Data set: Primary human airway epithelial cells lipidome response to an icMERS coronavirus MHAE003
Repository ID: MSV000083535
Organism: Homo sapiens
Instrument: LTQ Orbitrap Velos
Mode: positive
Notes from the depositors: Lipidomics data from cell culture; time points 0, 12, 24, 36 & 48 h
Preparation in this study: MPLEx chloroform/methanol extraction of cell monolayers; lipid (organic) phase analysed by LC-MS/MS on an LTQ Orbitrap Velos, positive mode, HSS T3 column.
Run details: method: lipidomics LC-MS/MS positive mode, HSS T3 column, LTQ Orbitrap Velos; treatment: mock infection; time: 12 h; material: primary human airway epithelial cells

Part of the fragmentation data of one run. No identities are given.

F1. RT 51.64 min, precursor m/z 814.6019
BEGIN PEAKS
184.134 = 200;
601.941 = 48;
627.855 = 76;
628.931 = 194;
629.716 = 999;
694.992 = 60;
756.814 = 170;
796.776 = 119;
798.026 = 56;
802.869 = 45
END PEAKS

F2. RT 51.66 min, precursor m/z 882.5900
BEGIN PEAKS
324.294 = 327;
334.293 = 183;
521.617 = 218;
538.671 = 380;
569.698 = 225;
603.760 = 202;
647.712 = 202;
676.683 = 282;
697.830 = 212;
719.251 = 194;
727.782 = 184;
742.059 = 280;
743.950 = 204;
823.963 = 235;
824.931 = 275;
825.994 = 313;
840.112 = 950;
851.174 = 203;
852.983 = 230;
864.433 = 648;
865.041 = 999;
866.037 = 466
END PEAKS

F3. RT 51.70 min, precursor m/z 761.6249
BEGIN PEAKS
184.206 = 999;
242.274 = 55;
283.205 = 56;
352.112 = 53;
463.999 = 42;
466.989 = 50;
476.689 = 93;
504.462 = 82;
509.763 = 87;
571.852 = 118;
576.797 = 979;
603.857 = 43;
618.414 = 260;
620.787 = 293;
702.857 = 180;
703.936 = 332;
714.279 = 50;
743.906 = 228;
745.063 = 104;
753.275 = 321
END PEAKS

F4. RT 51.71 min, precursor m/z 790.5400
BEGIN PEAKS
603.768 = 128;
604.774 = 201;
605.725 = 999
END PEAKS

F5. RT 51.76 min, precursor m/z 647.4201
BEGIN PEAKS
479.235 = 61;
535.297 = 517;
591.360 = 999;
647.423 = 863
END PEAKS

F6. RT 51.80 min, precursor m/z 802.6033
BEGIN PEAKS
184.089 = 626;
184.926 = 43;
444.428 = 61;
503.460 = 62;
504.431 = 92;
603.740 = 999;
616.967 = 65;
617.671 = 273;
619.728 = 140;
647.698 = 40;
653.658 = 45;
683.745 = 112;
690.848 = 66;
742.363 = 63;
743.617 = 639;
744.740 = 55;
766.906 = 58;
768.800 = 79;
770.860 = 51;
784.809 = 638;
785.903 = 118
END PEAKS

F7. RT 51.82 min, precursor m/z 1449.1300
BEGIN PEAKS
703.796 = 500;
704.811 = 500;
705.893 = 112;
718.092 = 53;
718.776 = 222;
719.817 = 106;
730.764 = 216;
731.777 = 81;
744.798 = 590;
745.830 = 737;
746.806 = 255;
758.841 = 67;
759.884 = 100;
927.898 = 705;
928.885 = 999;
929.878 = 353
END PEAKS

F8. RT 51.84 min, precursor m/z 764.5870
BEGIN PEAKS
577.780 = 137;
578.730 = 192;
579.709 = 999;
623.855 = 63;
706.749 = 773
END PEAKS

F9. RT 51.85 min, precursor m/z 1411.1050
BEGIN PEAKS
703.908 = 52;
704.822 = 112;
705.874 = 76;
706.785 = 999;
707.778 = 146;
708.799 = 85;
720.798 = 135;
889.832 = 149;
890.894 = 164;
891.889 = 139
END PEAKS

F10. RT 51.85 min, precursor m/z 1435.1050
BEGIN PEAKS
706.067 = 51;
706.758 = 904;
707.747 = 350;
720.867 = 138;
721.846 = 52;
730.740 = 999;
731.738 = 415;
744.744 = 142;
745.761 = 56;
889.854 = 43;
913.858 = 63;
914.837 = 56;
915.881 = 45;
916.900 = 40;
1378.450 = 44
END PEAKS

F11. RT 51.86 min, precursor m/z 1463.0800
BEGIN PEAKS
706.043 = 54;
706.788 = 834;
707.763 = 302;
720.806 = 136;
721.842 = 41;
730.761 = 47;
731.828 = 69;
732.782 = 53;
756.812 = 999;
757.803 = 419;
758.846 = 42;
770.819 = 146;
771.827 = 49;
889.933 = 53;
939.913 = 56;
940.922 = 50;
1403.466 = 44
END PEAKS

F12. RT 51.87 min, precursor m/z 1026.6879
BEGIN PEAKS
522.696 = 272;
540.683 = 999;
702.791 = 192;
863.741 = 44;
864.813 = 440;
1008.971 = 67
END PEAKS

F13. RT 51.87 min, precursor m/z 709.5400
BEGIN PEAKS
184.073 = 999;
185.077 = 325;
186.078 = 235
END PEAKS

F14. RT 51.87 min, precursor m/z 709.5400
BEGIN PEAKS
184.178 = 999;
185.153 = 313;
186.146 = 176
END PEAKS

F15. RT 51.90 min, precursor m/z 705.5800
BEGIN PEAKS
184.073 = 999;
185.077 = 207;
186.077 = 105
END PEAKS

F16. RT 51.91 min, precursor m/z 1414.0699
BEGIN PEAKS
706.811 = 934;
707.765 = 999;
708.768 = 226;
720.812 = 152;
721.807 = 147;
889.896 = 50;
890.881 = 66
END PEAKS

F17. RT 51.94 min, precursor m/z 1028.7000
BEGIN PEAKS
522.785 = 145;
523.804 = 214;
524.728 = 123;
540.708 = 672;
541.715 = 999;
542.811 = 896;
702.630 = 88;
703.834 = 188;
704.830 = 261;
738.370 = 47;
864.718 = 144;
865.961 = 297;
866.869 = 733;
1011.237 = 80
END PEAKS

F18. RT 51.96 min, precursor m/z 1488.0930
BEGIN PEAKS
706.762 = 889;
707.742 = 265;
720.743 = 118;
731.767 = 41;
757.865 = 68;
781.987 = 47;
782.834 = 999;
783.817 = 419;
796.838 = 141;
797.848 = 66;
889.967 = 55;
965.958 = 44;
1429.459 = 42
END PEAKS

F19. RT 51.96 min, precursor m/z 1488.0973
BEGIN PEAKS
706.189 = 55;
706.822 = 741;
720.869 = 133;
730.763 = 133;
731.813 = 141;
756.833 = 119;
757.804 = 157;
758.866 = 51;
781.863 = 62;
782.856 = 999;
783.846 = 42;
796.897 = 143;
889.930 = 45;
965.959 = 96;
1429.443 = 62
END PEAKS

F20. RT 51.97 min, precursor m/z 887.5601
BEGIN PEAKS
184.073 = 999;
199.880 = 52;
206.197 = 49;
234.919 = 49;
250.156 = 54;
269.226 = 127;
283.019 = 141;
324.343 = 57;
341.306 = 325;
345.108 = 55;
395.319 = 57;
436.865 = 55;
448.406 = 52;
545.338 = 60;
610.182 = 79;
627.523 = 86;
650.107 = 58;
679.283 = 55;
697.791 = 58;
824.271 = 58
END PEAKS

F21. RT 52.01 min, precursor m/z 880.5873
BEGIN PEAKS
228.260 = 124;
229.122 = 78;
309.368 = 999;
353.418 = 97;
478.549 = 77;
479.469 = 77;
512.722 = 123;
556.680 = 83;
601.842 = 230;
603.844 = 197;
685.650 = 110;
695.953 = 100;
740.973 = 113;
768.750 = 196;
782.731 = 79;
820.858 = 103;
824.072 = 97;
859.297 = 75;
862.002 = 163;
862.912 = 346;
864.568 = 139;
875.125 = 113
END PEAKS

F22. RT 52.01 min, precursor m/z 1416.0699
BEGIN PEAKS
184.073 = 999;
185.077 = 208;
186.077 = 102
END PEAKS

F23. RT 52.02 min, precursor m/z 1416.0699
BEGIN PEAKS
706.803 = 454;
707.780 = 982;
708.759 = 999;
709.743 = 537;
710.716 = 66;
720.778 = 60;
721.800 = 153;
722.783 = 163;
723.862 = 81;
890.839 = 62;
891.858 = 78;
892.857 = 51;
1356.375 = 75
END PEAKS

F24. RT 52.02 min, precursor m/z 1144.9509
BEGIN PEAKS
303.338 = 999;
335.140 = 774;
347.259 = 600;
365.687 = 275;
563.646 = 321;
583.078 = 360;
607.866 = 272;
636.997 = 344;
707.753 = 386;
708.780 = 447;
713.160 = 505;
719.672 = 279;
746.652 = 617;
809.301 = 365;
864.073 = 822;
925.315 = 588;
941.994 = 383;
949.140 = 754;
1033.145 = 274;
1081.803 = 298;
1086.269 = 583;
1127.199 = 524
END PEAKS

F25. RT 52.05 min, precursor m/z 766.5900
BEGIN PEAKS
95.857 = 62;
119.082 = 54;
122.844 = 61;
146.981 = 404;
184.073 = 999;
193.168 = 53;
193.181 = 52;
214.935 = 55;
264.147 = 57;
335.273 = 58;
378.715 = 66;
454.461 = 57;
532.312 = 61;
561.489 = 194;
583.471 = 381;
599.748 = 73;
698.089 = 71;
707.463 = 125
END PEAKS

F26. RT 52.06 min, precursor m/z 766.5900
BEGIN PEAKS
184.065 = 65;
579.769 = 97;
580.731 = 50;
581.787 = 213;
583.684 = 136;
625.789 = 143;
668.713 = 47;
707.679 = 999;
708.738 = 946;
748.658 = 150;
749.832 = 90
END PEAKS

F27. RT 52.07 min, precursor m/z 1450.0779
BEGIN PEAKS
706.760 = 928;
707.844 = 308;
720.807 = 132;
721.805 = 43;
744.803 = 999;
745.785 = 391;
758.847 = 145;
759.980 = 47;
889.890 = 50;
927.952 = 68;
1391.464 = 41
END PEAKS

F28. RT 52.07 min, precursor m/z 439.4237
BEGIN PEAKS
115.112 = 999;
140.131 = 58;
153.142 = 115;
171.147 = 632;
185.135 = 699;
200.200 = 359;
201.123 = 41;
348.425 = 73;
383.416 = 45;
420.678 = 52
END PEAKS

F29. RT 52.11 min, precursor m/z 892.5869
BEGIN PEAKS
309.370 = 256;
532.472 = 266;
579.727 = 291;
589.118 = 202;
601.673 = 272;
603.743 = 203;
667.902 = 273;
674.771 = 237;
706.830 = 999;
707.772 = 530;
724.870 = 214;
729.939 = 205;
781.029 = 191;
795.096 = 217;
834.898 = 245;
842.927 = 185;
856.855 = 205;
861.005 = 259;
869.782 = 347;
874.333 = 335;
875.034 = 715;
875.913 = 752
END PEAKS

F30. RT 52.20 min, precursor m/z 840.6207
BEGIN PEAKS
184.128 = 317;
309.337 = 396;
653.917 = 95;
654.985 = 141;
655.769 = 999;
657.837 = 46;
707.815 = 256;
708.875 = 332;
709.846 = 579;
782.925 = 151;
808.914 = 50;
822.871 = 224;
823.856 = 42
END PEAKS

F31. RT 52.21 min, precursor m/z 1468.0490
BEGIN PEAKS
706.786 = 893;
707.818 = 577;
708.891 = 158;
709.926 = 86;
720.903 = 179;
721.878 = 127;
757.775 = 54;
759.132 = 42;
759.824 = 90;
760.861 = 773;
761.866 = 828;
762.899 = 999;
775.078 = 116;
775.950 = 133;
777.003 = 92;
890.040 = 90;
944.917 = 65;
1115.987 = 77;
1408.385 = 84;
1409.377 = 55
END PEAKS

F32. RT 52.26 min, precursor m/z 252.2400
BEGIN PEAKS
153.180 = 999;
153.956 = 91;
155.173 = 177
END PEAKS

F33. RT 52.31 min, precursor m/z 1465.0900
BEGIN PEAKS
706.779 = 534;
707.787 = 815;
708.769 = 501;
709.772 = 64;
720.957 = 56;
721.824 = 130;
722.823 = 82;
756.839 = 461;
757.822 = 999;
758.811 = 716;
759.802 = 147;
770.810 = 79;
771.835 = 136;
772.831 = 118;
890.906 = 62;
941.007 = 50;
941.975 = 67;
1405.469 = 91
END PEAKS

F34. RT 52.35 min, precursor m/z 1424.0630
BEGIN PEAKS
706.775 = 999;
707.794 = 118;
716.814 = 128;
717.823 = 169;
718.791 = 968;
720.808 = 152;
732.806 = 143;
889.829 = 78;
901.907 = 65;
1365.398 = 66
END PEAKS

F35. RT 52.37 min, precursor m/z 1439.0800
BEGIN PEAKS
706.802 = 967;
707.804 = 381;
708.861 = 52;
720.805 = 140;
721.805 = 48;
731.919 = 101;
732.825 = 999;
733.805 = 377;
746.847 = 155;
747.820 = 47;
889.896 = 60;
915.942 = 64;
1379.412 = 60;
1380.475 = 43
END PEAKS

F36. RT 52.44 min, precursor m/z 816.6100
BEGIN PEAKS
184.118 = 305;
629.771 = 121;
630.788 = 155;
631.747 = 999;
731.820 = 43;
798.818 = 98
END PEAKS

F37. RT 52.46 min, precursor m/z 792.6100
BEGIN PEAKS
184.178 = 205;
185.108 = 50;
522.590 = 100;
591.671 = 56;
604.783 = 85;
605.804 = 650;
606.771 = 264;
607.819 = 999;
609.632 = 50;
616.770 = 67;
633.720 = 86;
634.704 = 94;
650.656 = 53;
651.816 = 142;
662.730 = 56;
707.841 = 175;
732.874 = 63;
733.807 = 176;
734.912 = 119;
760.750 = 71;
774.830 = 500;
775.997 = 49
END PEAKS

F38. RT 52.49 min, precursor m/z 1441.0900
BEGIN PEAKS
706.819 = 512;
707.812 = 880;
708.801 = 570;
709.895 = 102;
720.826 = 52;
721.833 = 120;
722.818 = 77;
732.817 = 564;
733.838 = 999;
734.827 = 675;
735.821 = 107;
746.832 = 65;
747.822 = 137;
748.869 = 103;
890.923 = 47;
891.930 = 46;
916.890 = 63;
917.968 = 59;
1381.339 = 111
END PEAKS

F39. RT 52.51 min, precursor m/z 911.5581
BEGIN PEAKS
283.108 = 532;
629.743 = 301;
650.751 = 56;
651.739 = 999;
669.749 = 63
END PEAKS

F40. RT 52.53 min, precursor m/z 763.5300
BEGIN PEAKS
184.073 = 999;
185.076 = 137;
577.512 = 46;
578.522 = 433
END PEAKS

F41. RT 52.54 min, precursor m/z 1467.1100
BEGIN PEAKS
732.863 = 558;
733.826 = 999;
734.802 = 672;
735.819 = 94;
746.842 = 84;
747.828 = 156;
748.828 = 109;
916.916 = 62;
917.909 = 52;
1407.445 = 51
END PEAKS

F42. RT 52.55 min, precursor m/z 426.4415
BEGIN PEAKS
95.085 = 66;
106.915 = 47;
109.100 = 63;
118.023 = 43;
148.892 = 43;
189.100 = 41;
272.293 = 76;
296.330 = 73;
300.325 = 211;
303.368 = 42;
304.889 = 46;
327.380 = 74;
354.371 = 63;
360.834 = 43;
366.369 = 60;
370.399 = 64;
396.421 = 234;
398.436 = 81;
408.419 = 999
END PEAKS

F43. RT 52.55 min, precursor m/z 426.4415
BEGIN PEAKS
102.107 = 112;
158.118 = 88;
184.206 = 160;
225.167 = 112;
227.224 = 80;
271.119 = 90;
308.370 = 84;
309.788 = 132;
312.372 = 76;
314.379 = 96;
335.812 = 111;
336.665 = 76;
340.352 = 75;
356.424 = 92;
368.797 = 175;
370.372 = 999;
371.332 = 218;
381.414 = 77;
382.472 = 188;
383.462 = 214;
385.432 = 92;
389.064 = 80
END PEAKS

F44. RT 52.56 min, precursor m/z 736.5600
BEGIN PEAKS
184.073 = 999;
185.077 = 411;
186.077 = 455;
187.081 = 106
END PEAKS

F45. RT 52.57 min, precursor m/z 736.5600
BEGIN PEAKS
184.107 = 999;
185.111 = 498;
186.095 = 450;
187.160 = 103;
595.748 = 133;
693.705 = 77
END PEAKS

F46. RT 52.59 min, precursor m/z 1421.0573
BEGIN PEAKS
688.710 = 938;
689.695 = 388;
702.815 = 159;
703.824 = 70;
706.714 = 72;
714.802 = 47;
732.729 = 999;
733.784 = 539;
746.809 = 97;
747.805 = 61;
871.939 = 44;
915.800 = 62;
916.923 = 57;
1362.268 = 84
END PEAKS

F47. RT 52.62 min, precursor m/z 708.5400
BEGIN PEAKS
184.073 = 999;
185.076 = 246;
186.077 = 103
END PEAKS

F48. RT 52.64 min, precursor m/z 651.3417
BEGIN PEAKS
322.102 = 306;
594.688 = 110;
595.543 = 122;
632.794 = 102;
634.400 = 999
END PEAKS

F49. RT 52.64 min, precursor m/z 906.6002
BEGIN PEAKS
324.382 = 204;
364.197 = 175;
520.777 = 224;
572.605 = 200;
583.909 = 389;
606.707 = 253;
611.786 = 228;
613.861 = 216;
647.048 = 188;
648.720 = 247;
689.866 = 222;
754.458 = 273;
808.918 = 231;
832.864 = 273;
848.964 = 307;
860.936 = 191;
862.118 = 202;
871.887 = 181;
872.958 = 183;
875.178 = 216;
888.119 = 276;
889.016 = 999
END PEAKS

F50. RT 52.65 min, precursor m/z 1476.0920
BEGIN PEAKS
732.770 = 979;
733.851 = 376;
744.149 = 49;
744.786 = 999;
745.795 = 401;
746.881 = 151;
747.809 = 40;
758.791 = 170;
759.817 = 80;
915.895 = 41;
927.879 = 48;
1417.632 = 54
END PEAKS

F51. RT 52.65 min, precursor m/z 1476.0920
BEGIN PEAKS
732.775 = 898;
744.040 = 49;
744.790 = 999;
746.810 = 136;
758.781 = 157;
770.869 = 44;
915.815 = 62;
927.840 = 63;
1417.467 = 48
END PEAKS

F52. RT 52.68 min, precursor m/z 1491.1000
BEGIN PEAKS
732.814 = 586;
733.798 = 897;
734.793 = 553;
735.875 = 97;
746.816 = 82;
747.808 = 153;
748.851 = 97;
756.801 = 501;
757.813 = 999;
758.794 = 750;
759.811 = 128;
770.794 = 80;
771.948 = 163;
772.843 = 120;
916.967 = 52;
940.922 = 63;
941.957 = 63;
1431.429 = 96;
1432.412 = 41
END PEAKS

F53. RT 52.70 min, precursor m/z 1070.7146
BEGIN PEAKS
566.896 = 140;
584.745 = 999;
746.777 = 231;
757.851 = 46;
908.216 = 93;
908.901 = 313;
1053.121 = 59
END PEAKS

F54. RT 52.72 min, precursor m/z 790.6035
BEGIN PEAKS
184.146 = 93;
603.815 = 74;
604.870 = 126;
605.846 = 646;
732.837 = 999
END PEAKS

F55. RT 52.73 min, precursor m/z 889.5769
BEGIN PEAKS
341.424 = 63;
345.682 = 53;
583.632 = 96;
603.811 = 52;
629.814 = 999;
630.484 = 50;
706.779 = 129;
733.081 = 40;
777.436 = 52;
831.036 = 55;
872.144 = 203;
878.285 = 50
END PEAKS

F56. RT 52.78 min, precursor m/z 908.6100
BEGIN PEAKS
306.382 = 104;
349.396 = 111;
364.432 = 104;
566.898 = 155;
584.856 = 931;
585.806 = 108;
597.559 = 115;
603.800 = 999;
720.874 = 97;
722.782 = 540;
746.844 = 303;
750.966 = 103;
765.204 = 118;
808.534 = 103;
835.280 = 93;
848.880 = 131;
849.689 = 126;
874.134 = 144;
876.336 = 91;
877.090 = 120;
890.207 = 195;
891.014 = 580
END PEAKS

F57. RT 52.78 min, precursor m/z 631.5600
BEGIN PEAKS
133.167 = 82;
135.178 = 138;
137.181 = 130;
145.139 = 128;
173.164 = 131;
174.184 = 96;
189.211 = 116;
268.291 = 251;
287.251 = 82;
518.793 = 76;
538.849 = 74;
539.771 = 117;
556.778 = 105;
557.819 = 299;
571.712 = 88;
573.790 = 78;
574.833 = 109;
575.685 = 322;
595.944 = 80;
613.799 = 999;
614.794 = 83
END PEAKS

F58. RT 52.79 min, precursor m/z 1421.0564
BEGIN PEAKS
690.036 = 82;
690.764 = 999;
691.742 = 433;
704.750 = 141;
705.820 = 54;
732.775 = 712;
733.781 = 406;
746.798 = 144;
747.887 = 58;
873.778 = 47;
915.944 = 89;
916.962 = 56;
1364.430 = 47
END PEAKS

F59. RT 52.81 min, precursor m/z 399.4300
BEGIN PEAKS
93.078 = 26;
104.121 = 31;
106.921 = 36;
111.044 = 47;
116.084 = 27;
121.125 = 33;
124.112 = 31;
137.898 = 33;
171.112 = 107;
199.073 = 276;
203.138 = 38;
208.164 = 33;
219.155 = 29;
247.242 = 43;
299.162 = 93;
319.245 = 33;
329.361 = 45;
380.927 = 30;
381.315 = 123;
381.397 = 41;
399.429 = 999
END PEAKS

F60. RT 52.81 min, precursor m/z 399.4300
BEGIN PEAKS
129.168 = 47;
199.205 = 50;
255.289 = 221;
299.315 = 999;
328.681 = 68;
343.382 = 80;
380.834 = 84;
382.422 = 76
END PEAKS

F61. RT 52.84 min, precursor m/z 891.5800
BEGIN PEAKS
307.344 = 52;
359.337 = 60;
465.554 = 49;
538.003 = 59;
553.613 = 51;
567.843 = 127;
584.650 = 60;
606.758 = 50;
629.057 = 85;
629.726 = 245;
630.890 = 335;
631.738 = 999;
733.928 = 75;
761.029 = 54;
793.976 = 70;
831.896 = 90;
832.738 = 77;
859.918 = 148;
862.958 = 51;
873.315 = 135;
874.009 = 311;
874.921 = 83
END PEAKS

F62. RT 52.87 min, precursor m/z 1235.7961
BEGIN PEAKS
358.186 = 570;
444.875 = 250;
446.433 = 296;
633.351 = 260;
711.187 = 313;
828.606 = 546;
905.725 = 272;
944.138 = 381;
949.100 = 317;
952.890 = 440;
1017.233 = 292;
1062.844 = 358;
1119.644 = 346;
1124.175 = 349;
1125.403 = 374;
1128.136 = 254;
1141.226 = 277;
1152.993 = 317;
1173.857 = 338;
1200.502 = 388;
1202.291 = 382;
1219.224 = 999
END PEAKS

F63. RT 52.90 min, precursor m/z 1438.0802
BEGIN PEAKS
705.909 = 58;
706.788 = 761;
720.869 = 108;
732.797 = 999;
733.820 = 54;
746.792 = 160;
889.904 = 57;
916.017 = 76;
1379.515 = 43
END PEAKS
